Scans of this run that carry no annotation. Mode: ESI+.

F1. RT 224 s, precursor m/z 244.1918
# > 20 %
159.0716 172.0839 175.0666 184.0809 185.0889 186.0892 242.1592
# ≤ 20 %
130.1295 131.0765 160.0725 171.0698 174.0843

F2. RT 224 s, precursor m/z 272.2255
# > 20 %
159.0714 172.0813 184.0797 185.0832 270.1924
# ≤ 20 %
114.1066 130.0696 168.0769 169.0913 170.0625 173.0880 175.0672 183.0873 186.0849 198.0880 200.1071 225.1464

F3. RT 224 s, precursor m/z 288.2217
# > 20 %
159.0727 160.0793 198.0901 270.1889 286.1848
# ≤ 20 %
143.0917 158.0657 162.0626 172.0827 173.0882 175.0659 176.0747 184.0811 185.0900 186.0870 200.1117 210.0979 212.1076 214.1306 228.1443 254.1481 271.1876

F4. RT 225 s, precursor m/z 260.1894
# > 20 %
146.0645 159.0725 175.0666 186.0940
# ≤ 20 %
104.0508 116.0556 130.0710 131.0750 147.0698 158.0652 160.0770 161.0781 162.0585 163.0638 172.0784 176.0707 184.0802 187.0970 188.0738 189.0827 199.0946 202.0896

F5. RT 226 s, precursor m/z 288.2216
# > 20 %
159.0736 160.0735 172.0795 270.1901 286.1832
# ≤ 20 %
131.0768 147.0716 158.0631 162.0549 173.0829 175.0674 180.0851 180.8436 184.0815 185.0868 186.0855 198.0961 200.1122 214.1274 240.1410 257.1860 271.1977

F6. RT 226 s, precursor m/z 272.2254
# > 20 %
159.0704 160.0750 172.0766 184.0785 185.0852 186.0960 270.1905
# ≤ 20 %
141.0607 144.0440 145.0479 146.0630 147.0767 168.0908 170.0629 173.0815 174.0931 175.0667 183.0705 187.0872 193.1496 198.0938 212.1081

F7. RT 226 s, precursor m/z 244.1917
# > 20 %
159.0728 172.0807 175.0652 184.0726
# ≤ 20 %
118.0694 144.0516 146.0660 156.0899 160.0774 161.0826 168.0820 173.0963 174.0679 176.0751 185.0904 186.0580 187.0655 188.0778 198.0946 200.0761 227.2600 242.1572

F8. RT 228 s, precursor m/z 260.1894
# > 20 %
158.0648 159.0717 172.0790 175.0673 186.0930 188.0754
# ≤ 20 %
120.0504 130.0661 146.0667 147.0706 160.0770 162.0591 173.0855 176.0723 183.0717 184.0768 185.0847 187.0962 198.0974 199.0972 212.1079 258.1594

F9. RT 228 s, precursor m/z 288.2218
# > 20 %
146.0628 159.0730 172.0780 175.0729 184.0791 185.0824 198.0973 270.1917 286.1871
# ≤ 20 %
93.0637 95.0541 119.0757 132.0784 133.0618 147.0660 154.0815 176.0736 180.0813 183.0703 189.0801 210.1074 242.1600

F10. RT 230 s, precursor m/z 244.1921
# > 20 %
159.0717 172.0793 184.0804 185.0840 242.1575
# ≤ 20 %
130.0698 145.0553 146.0655 158.0681 160.0761 161.0823 168.0850 171.0615 173.0874 174.0927 175.0685 183.9854 185.1545 186.0912 187.1025 198.1006

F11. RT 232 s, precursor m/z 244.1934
# > 20 %
159.0719 172.0789
# ≤ 20 %
120.0494 130.0696 160.0783 173.0865 184.0815 185.0822 186.0925

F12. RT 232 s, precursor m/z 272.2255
# > 20 %
159.0714 172.0790 184.0759 185.0869 270.1905
# ≤ 20 %
130.0680 146.0668 147.0658 160.0751 162.0575 168.0889 169.0831 170.0738 173.0885 174.0675 175.0681 186.0930 187.1111 188.0715 196.0746 198.0929 202.0754

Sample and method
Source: Pseudomonas aeruginosa
Instrument: microTOF LC
Run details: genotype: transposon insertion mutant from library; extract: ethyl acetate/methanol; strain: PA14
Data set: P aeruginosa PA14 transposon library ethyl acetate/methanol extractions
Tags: proteomics
